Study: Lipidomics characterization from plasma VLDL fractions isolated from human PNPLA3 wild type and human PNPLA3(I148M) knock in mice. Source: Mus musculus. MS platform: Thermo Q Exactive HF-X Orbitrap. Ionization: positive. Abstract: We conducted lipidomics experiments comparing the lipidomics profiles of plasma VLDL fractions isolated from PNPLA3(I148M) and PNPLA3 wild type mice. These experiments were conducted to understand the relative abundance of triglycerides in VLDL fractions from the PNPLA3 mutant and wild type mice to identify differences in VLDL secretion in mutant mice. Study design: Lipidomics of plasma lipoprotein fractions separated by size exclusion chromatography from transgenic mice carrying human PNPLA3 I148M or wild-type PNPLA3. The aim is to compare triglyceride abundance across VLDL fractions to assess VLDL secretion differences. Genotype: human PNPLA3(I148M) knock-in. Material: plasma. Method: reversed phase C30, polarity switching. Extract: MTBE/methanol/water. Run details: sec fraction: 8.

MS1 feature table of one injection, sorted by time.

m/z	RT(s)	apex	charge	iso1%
304.1212	1135	1.0e5	-	-
444.3238	1135	1.0e5	-	-
409.3719	1135	1.0e5	-	-
324.2022	1135	9.9e4	-	-
261.1962	1136	1.4e5	-	-
338.1080	1136	1.3e5	-	-
220.1057	1136	1.2e5	-	-
541.4512	1136	1.2e5	-	-
321.1668	1136	9.3e4	-	-
272.1856	1137	1.2e5	-	-
249.1335	1137	1.2e5	-	-
299.2195	1137	1.1e5	-	-
531.5255	1137	1.0e5	-	-
339.2140	1138	1.4e5	-	-
243.1816	1138	1.2e5	-	-
264.1811	1138	1.2e5	-	-
212.1395	1138	1.2e5	-	-
647.6278	1139	1.3e5	-	-
224.1587	1139	1.1e5	-	-
266.1476	1139	1.6e5	-	-
279.1437	1139	1.2e5	-	-
203.1504	1139	1.1e5	-	-
785.6881	1139	1.1e5	-	-
270.1560	1141	1.3e5	-	-
281.2335	1141	1.2e5	-	-
1071.9403	1141	9.7e4	-	-
534.5445	1141	9.5e4	-	-
249.1463	1143	9.0e4	-	-
294.9389	1144	2.0e5	-	-
281.1722	1144	1.5e5	-	-
279.1577	1144	1.4e5	-	-
328.2848	1144	1.2e5	-	-
263.1867	1145	1.2e5	-	-
365.1925	1146	1.5e5	-	-
378.3217	1146	1.5e5	-	-
207.1493	1146	1.4e5	-	-
240.1532	1146	1.3e5	-	-
240.1900	1146	1.3e5	-	-
364.3055	1146	1.0e5	-	-
211.1441	1146	1.4e5	-	-
761.6731	1146	1.3e5	-	-
295.2243	1146	1.3e5	-	-
251.2230	1146	1.2e5	-	-
265.1773	1146	1.1e5	-	-
218.1081	1146	1.1e5	-	-
425.2873	1147	2.1e5	-	-
343.2458	1147	1.7e5	-	-
214.1802	1147	1.6e5	-	-
407.3349	1147	1.3e5	-	-
294.2279	1147	1.2e5	-	-
801.4948	1147	1.2e5	-	-
357.1521	1147	1.1e5	-	-
321.2035	1147	1.1e5	-	-
217.1198	1147	1.1e5	-	-
361.2332	1147	9.7e4	-	-
373.1834	1148	1.5e5	-	-
210.0851	1148	1.2e5	-	-
243.1816	1148	1.2e5	-	-
309.1672	1148	1.1e5	-	-
211.1692	1148	1.1e5	-	-
349.2347	1148	9.8e4	-	-
700.6070	1149	3.0e5	-	-
293.1970	1149	1.3e5	-	-
669.6292	1149	1.2e5	-	-
339.2504	1149	1.1e5	-	-
432.2384	1149	1.1e5	-	-
355.2456	1149	1.1e5	-	-
386.3263	1149	9.6e4	-	-
339.1775	1150	1.9e5	-	-
732.6190	1150	1.8e5	-	-
510.4032	1150	1.3e5	-	-
785.6885	1150	1.2e5	-	-
875.7559	1150	1.2e5	-	-
535.5025	1150	1.1e5	-	-
212.1758	1150	1.1e5	-	-
369.2978	1151	2.2e5	-	-
477.4784	1151	1.6e5	-	-
413.3238	1151	1.3e5	-	-
228.1457	1151	1.2e5	-	-
341.2299	1151	1.2e5	-	-
216.1457	1151	1.2e5	-	-
499.4036	1151	9.7e4	-	-
995.9117	1152	2.4e5	1	70
311.1446	1152	1.6e5	-	-
311.2077	1152	1.1e5	-	-
1017.8945	1153	3.2e5	1	73
285.1922	1153	1.1e5	-	-
274.2015	1153	1.0e5	-	-
205.0748	1153	2.0e5	-	-
291.2538	1153	1.7e5	-	-
258.1562	1153	1.6e5	-	-
305.1574	1153	1.5e5	-	-
220.9346	1153	1.3e5	-	-
672.5267	1153	1.3e5	-	-
293.2088	1153	1.2e5	-	-
466.3751	1153	1.2e5	-	-
353.1934	1153	1.1e5	-	-
337.1605	1154	1.5e5	-	-
315.1226	1154	1.2e5	-	-
201.1235	1154	1.1e5	-	-
591.5651	1155	2.8e5	-	-
272.1856	1155	1.2e5	-	-
230.1752	1155	1.1e5	-	-
432.2806	1156	1.9e5	-	-
243.0194	1156	1.5e5	-	-
224.8403	1156	1.4e5	-	-
295.2244	1157	1.3e5	-	-
304.1212	1157	1.2e5	-	-
341.1571	1158	1.5e5	-	-
647.6272	1158	1.3e5	-	-
274.1511	1158	1.1e5	-	-
321.2643	1159	1.5e5	-	-
513.4199	1159	1.3e5	-	-
204.1240	1159	1.3e5	-	-
301.1262	1159	1.2e5	-	-
228.1169	1159	1.1e5	-	-
744.6739	1160	1.6e5	-	-
222.1349	1160	1.5e5	-	-
499.4040	1160	1.2e5	-	-
419.3152	1160	1.2e5	-	-
337.1984	1160	1.1e5	-	-
669.6282	1161	1.1e5	-	-
327.2020	1161	1.1e5	-	-
219.1240	1161	1.2e5	-	-
592.5676	1162	1.4e5	-	-
875.7564	1162	9.9e4	-	-
353.2295	1162	9.9e4	-	-
278.2690	1163	1.2e5	-	-
262.1131	1163	1.1e5	-	-
249.1334	1164	1.2e5	-	-
325.2599	1164	1.2e5	-	-
667.6634	1164	1.1e5	-	-
272.1857	1165	1.2e5	-	-
351.2140	1165	1.0e5	-	-
245.1363	1166	1.1e5	-	-
270.1425	1167	1.5e5	-	-
265.1326	1167	1.4e5	-	-
378.3212	1167	1.4e5	-	-
477.4784	1167	1.1e5	-	-
201.1235	1167	1.1e5	-	-
408.3324	1168	1.7e5	-	-
381.3404	1168	1.5e5	-	-
483.2721	1168	1.4e5	-	-
761.6721	1168	1.3e5	-	-
222.1714	1168	1.3e5	-	-
217.1197	1168	1.2e5	-	-
218.1081	1168	1.2e5	-	-
275.1468	1168	1.2e5	-	-
211.1441	1168	1.1e5	-	-
277.2020	1168	1.4e5	-	-
212.1396	1168	1.2e5	-	-
224.1501	1169	1.5e5	-	-
444.3236	1169	1.3e5	-	-
440.3141	1169	1.2e5	-	-
343.1538	1169	1.2e5	-	-
215.1755	1170	1.4e5	-	-
211.1692	1170	1.3e5	-	-
203.1504	1170	1.2e5	-	-
740.7010	1170	1.2e5	-	-
725.6882	1170	9.7e4	-	-
331.2092	1172	1.7e5	-	-
421.3518	1172	1.6e5	-	-
323.2190	1172	1.5e5	-	-
476.3070	1172	1.4e5	-	-
212.1758	1172	1.2e5	-	-
266.2227	1172	1.1e5	-	-
692.6154	1172	1.0e5	-	-
360.3238	1173	1.5e5	-	-
706.5943	1173	1.3e5	-	-
210.0985	1173	1.3e5	-	-
483.2721	1173	1.3e5	-	-
335.2190	1173	1.3e5	-	-
357.1518	1173	1.2e5	-	-
620.5991	1173	1.1e5	-	-
215.1391	1173	1.1e5	-	-
293.2087	1175	1.4e5	-	-
335.9783	1175	1.4e5	-	-
531.5255	1175	1.4e5	-	-
210.0851	1175	1.4e5	-	-
245.1363	1175	1.3e5	-	-
228.1456	1175	1.3e5	-	-
393.2978	1175	9.5e4	-	-
409.3718	1176	1.2e5	-	-
477.4781	1176	1.1e5	-	-
279.1577	1177	1.2e5	-	-
430.3644	1177	1.2e5	-	-
345.1885	1178	2.2e5	-	-
672.5261	1178	1.3e5	-	-
341.2298	1178	1.2e5	-	-
513.4198	1178	1.2e5	-	-
220.9345	1178	1.1e5	-	-
267.1930	1178	1.1e5	-	-
424.2822	1178	9.7e4	-	-
668.6187	1179	1.2e5	-	-
549.5365	1181	1.2e5	-	-
735.6379	1182	1.9e5	-	-
686.6564	1182	1.4e5	-	-
295.2242	1182	1.1e5	-	-
620.5989	1182	1.2e5	-	-
210.0850	1184	1.7e5	-	-
432.2384	1184	1.6e5	-	-
746.6612	1184	1.3e5	-	-
201.1234	1184	1.3e5	-	-
251.1253	1184	1.3e5	-	-
414.2698	1185	1.8e5	-	-
413.3237	1185	1.5e5	-	-
329.1570	1185	1.5e5	-	-
243.1815	1185	1.2e5	-	-
216.1456	1185	1.2e5	-	-
518.2600	1186	1.7e5	-	-
283.1875	1186	1.7e5	-	-
207.1493	1186	1.5e5	-	-
225.2073	1186	1.4e5	-	-
203.1504	1186	1.3e5	-	-
366.1395	1186	1.3e5	-	-
279.1439	1186	1.3e5	-	-
243.1704	1186	1.2e5	-	-
325.2596	1186	9.8e4	-	-
415.3033	1187	3.2e5	-	-
283.2129	1187	2.1e5	-	-
313.9962	1187	2.1e5	-	-
293.2086	1187	1.6e5	-	-
378.3212	1187	1.5e5	-	-
245.1362	1187	1.3e5	-	-
392.2879	1187	1.2e5	-	-
688.5212	1187	1.2e5	-	-
276.1567	1187	1.2e5	-	-
329.1934	1188	2.1e5	-	-
252.1811	1188	1.7e5	-	-
381.3404	1188	1.2e5	-	-
369.2612	1188	1.2e5	-	-
230.2479	1188	1.1e5	-	-
349.2345	1188	1.1e5	-	-
430.3646	1189	1.3e5	-	-
667.6628	1189	1.2e5	-	-
706.5940	1189	1.2e5	-	-
499.4038	1189	1.2e5	-	-
288.1301	1190	1.3e5	-	-
211.1441	1190	1.2e5	-	-
265.1773	1190	1.1e5	-	-
271.1764	1190	1.3e5	-	-
660.6093	1190	1.1e5	-	-
333.2397	1191	1.5e5	-	-
261.1962	1191	1.3e5	-	-
265.0034	1191	1.3e5	-	-
991.8693	1191	1.1e5	-	-
787.6873	1192	1.4e5	-	-
281.2335	1192	1.4e5	-	-
249.1332	1192	1.1e5	-	-
476.3066	1192	1.0e5	-	-
659.5141	1193	1.5e5	-	-
301.1262	1193	1.2e5	-	-
313.2350	1193	1.2e5	-	-
285.1922	1193	9.6e4	-	-
633.6304	1194	2.1e5	-	-
278.1602	1194	1.5e5	-	-
323.2190	1194	1.2e5	-	-
265.1324	1195	1.6e5	-	-
241.1547	1195	1.1e5	-	-
335.2190	1196	1.5e5	-	-
209.1649	1197	1.6e5	-	-
288.9219	1197	1.4e5	-	-
281.1722	1197	1.4e5	-	-
257.1360	1197	1.7e5	-	-
229.1912	1197	1.3e5	-	-
204.1240	1197	1.3e5	-	-
279.1576	1198	1.7e5	-	-
224.8416	1198	1.4e5	-	-
214.0499	1198	1.4e5	-	-
255.1450	1199	2.2e5	-	-
373.1833	1199	1.4e5	-	-
283.0701	1199	1.3e5	-	-
267.1437	1199	1.2e5	-	-
419.3149	1199	1.2e5	-	-
295.2492	1200	1.9e5	-	-
759.6736	1200	1.9e5	-	-
202.1438	1200	1.7e5	-	-
273.1560	1200	1.5e5	-	-
270.1560	1200	1.5e5	-	-
238.1914	1200	1.3e5	-	-
266.2226	1200	1.3e5	-	-
894.7558	1200	1.3e5	-	-
277.0692	1200	1.2e5	-	-
307.1881	1200	1.1e5	-	-
882.7384	1201	2.5e5	-	-
944.7709	1201	2.2e5	1	54
311.2557	1201	1.9e5	-	-
945.8361	1201	1.9e5	1	76
438.2275	1201	1.4e5	-	-
743.6781	1201	1.4e5	-	-
466.3756	1201	1.2e5	-	-
329.2447	1201	9.3e4	-	-
337.1603	1202	1.5e5	-	-
201.1234	1202	1.2e5	-	-
549.5368	1202	1.2e5	-	-
230.2479	1202	1.1e5	-	-
211.1691	1202	1.1e5	-	-
240.1080	1203	1.5e5	-	-
1071.9399	1203	1.0e5	-	-
513.4197	1204	1.1e5	-	-
271.1764	1204	1.5e5	-	-
407.3348	1204	1.4e5	-	-
245.1608	1204	1.2e5	-	-
672.5268	1204	1.1e5	-	-
220.1057	1205	1.3e5	-	-
458.3395	1205	1.2e5	-	-
263.1866	1206	1.7e5	-	-
333.2398	1206	1.4e5	-	-
369.3494	1206	1.4e5	-	-
266.1966	1207	2.1e5	-	-
307.2491	1207	1.7e5	-	-
814.7151	1207	1.6e5	-	-
801.4949	1207	1.6e5	-	-
338.1080	1207	1.4e5	-	-
227.1391	1207	1.2e5	-	-
255.2179	1208	2.0e5	-	-
688.5210	1208	1.3e5	-	-
319.2242	1208	1.3e5	-	-
409.3718	1208	1.1e5	-	-
349.2346	1208	1.1e5	-	-
367.1709	1208	1.1e5	-	-
726.6113	1209	2.0e5	-	-
787.6874	1209	1.4e5	-	-
267.1437	1209	1.3e5	-	-
245.1362	1209	1.2e5	-	-
476.3067	1209	1.1e5	-	-
343.2457	1210	1.8e5	-	-
364.3055	1210	1.6e5	-	-
373.1831	1210	1.4e5	-	-
240.1899	1210	1.2e5	-	-
438.2275	1210	1.2e5	-	-
723.5221	1210	1.1e5	-	-
273.1310	1210	1.0e5	-	-
551.2407	1211	2.5e5	-	-
293.2698	1211	2.1e5	-	-
261.1962	1211	1.7e5	-	-
341.2297	1211	1.7e5	-	-
341.1117	1211	1.5e5	-	-
286.2376	1211	1.4e5	-	-
297.2034	1211	1.3e5	-	-
304.1211	1211	1.3e5	-	-
477.4783	1211	1.2e5	-	-
337.1605	1211	1.2e5	-	-
311.1444	1211	1.7e5	-	-
689.6431	1211	1.6e5	-	-
353.2295	1211	1.2e5	-	-
248.1868	1212	1.7e5	-	-
669.6277	1212	1.4e5	-	-
228.1456	1212	1.4e5	-	-
215.1391	1212	1.2e5	-	-
216.1457	1212	1.0e5	-	-
246.1203	1213	1.7e5	-	-
920.7707	1213	1.6e5	-	-
689.6926	1213	1.3e5	-	-
344.1761	1214	3.4e5	-	-
243.1704	1215	1.2e5	-	-
381.3405	1216	1.8e5	-	-
252.1448	1216	1.6e5	-	-
323.1825	1216	1.6e5	-	-
293.1721	1216	1.5e5	-	-
279.1438	1216	1.2e5	-	-
725.6877	1216	1.2e5	-	-
672.5259	1216	1.1e5	-	-
210.0852	1217	1.4e5	-	-
275.1468	1217	1.3e5	-	-
251.1252	1217	1.2e5	-	-
1071.9388	1217	1.2e5	-	-
309.1674	1217	1.0e5	-	-
279.1575	1218	1.4e5	-	-
325.2598	1218	1.3e5	-	-
272.1548	1219	3.3e5	-	-
645.6659	1219	1.1e5	-	-
871.7596	1219	2.2e5	-	-
880.7183	1219	1.8e5	-	-
466.3762	1219	1.2e5	-	-
619.5963	1220	2.4e5	1	53
241.0696	1221	1.4e5	-	-
440.3850	1221	1.1e5	-	-
288.9219	1222	1.4e5	-	-
524.3673	1222	1.1e5	-	-
590.6071	1222	1.1e5	-	-
901.7262	1223	2.1e5	-	-
249.1556	1223	2.0e5	-	-
378.3210	1223	1.6e5	-	-
275.1467	1223	1.5e5	-	-
311.2078	1223	1.1e5	-	-
353.2296	1223	1.0e5	-	-
266.1728	1224	2.6e5	-	-
759.6738	1224	2.4e5	-	-
309.2034	1224	1.7e5	-	-
321.2643	1224	1.5e5	-	-
211.1439	1224	1.4e5	-	-
499.4037	1224	1.3e5	-	-
365.1923	1225	1.9e5	-	-
212.1393	1225	1.5e5	-	-
266.2226	1225	1.4e5	-	-
360.1804	1225	1.4e5	-	-
262.0503	1225	1.3e5	-	-
305.1572	1225	1.2e5	-	-
765.7197	1225	1.1e5	-	-
